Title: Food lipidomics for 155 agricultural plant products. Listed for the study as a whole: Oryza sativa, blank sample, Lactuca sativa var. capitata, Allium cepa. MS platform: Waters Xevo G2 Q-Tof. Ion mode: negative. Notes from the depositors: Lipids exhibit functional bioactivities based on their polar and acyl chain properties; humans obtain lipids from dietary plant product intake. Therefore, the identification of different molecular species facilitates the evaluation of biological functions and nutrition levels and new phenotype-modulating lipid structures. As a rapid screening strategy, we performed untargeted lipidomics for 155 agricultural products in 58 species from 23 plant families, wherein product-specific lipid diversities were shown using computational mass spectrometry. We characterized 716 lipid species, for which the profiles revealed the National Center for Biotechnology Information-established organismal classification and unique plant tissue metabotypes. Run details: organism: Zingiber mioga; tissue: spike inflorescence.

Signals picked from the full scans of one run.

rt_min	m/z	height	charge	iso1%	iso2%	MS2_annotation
3.20	837.4802	2.4e3	-	-	-
3.21	195.8113	1.8e3	-	-	-
3.21	752.4880	1.6e3	1	68	-
3.21	616.4258	1.3e3	-	-	-
3.21	853.4908	3.4e3	-	-	-
3.21	838.4886	1.4e3	-	-	-
3.22	853.4836	3.4e3	-	-	-
3.22	662.4611	1.5e3	-	-	-
3.22	782.5017	1.2e3	1	76	-
3.23	854.4896	1.6e3	1	32	-
3.26	698.4457	1.3e3	-	-	-
3.27	607.4215	1.1e4	1	33	-
3.27	597.3929	1.9e3	1	41	-
3.27	734.4796	2.7e3	-	-	-
3.27	176.8410	1.3e3	-	-	-
3.30	507.3881	1.4e3	-	-	-
3.30	620.4266	1.2e3	-	-	-
3.30	735.4864	1.5e3	-	-	-
3.30	732.5215	1.4e3	1	37	-
3.31	829.4880	2.1e3	-	-	-
3.31	736.4938	8.0e3	1	39	-	C41H72NO8P [M-H]-
3.34	283.2652	1.8e3	-	-	-
3.35	197.8071	1.9e3	-	-	-
3.37	748.5211	1.6e3	-	-	-
3.37	841.4870	1.2e3	1	19	-
3.39	839.5015	5.2e3	-	-	-
3.40	621.4394	5.6e4	1	43	9
3.40	611.4111	9.7e3	1	41	42
3.40	638.4283	1.4e3	-	-	-
3.42	855.4994	6.1e3	1	60	17
3.45	734.4733	2.1e3	1	37	-
3.48	738.5106	1.6e4	1	48	14	C41H74NO8P [M-H]-
3.51	815.4986	1.6e4	1	46	19
3.51	998.5699	2.5e3	-	-	-
3.51	767.4945	1.2e3	-	-	-
3.53	981.5787	2.6e4	1	59	-
3.53	936.5739	2.4e3	-	-	-
3.55	831.5033	8.6e4	1	47	15	PI 34:3, C43H77O13P [M-H]-
3.55	841.5155	6.5e3	1	46	-
3.55	815.5039	6.4e3	-	-	-
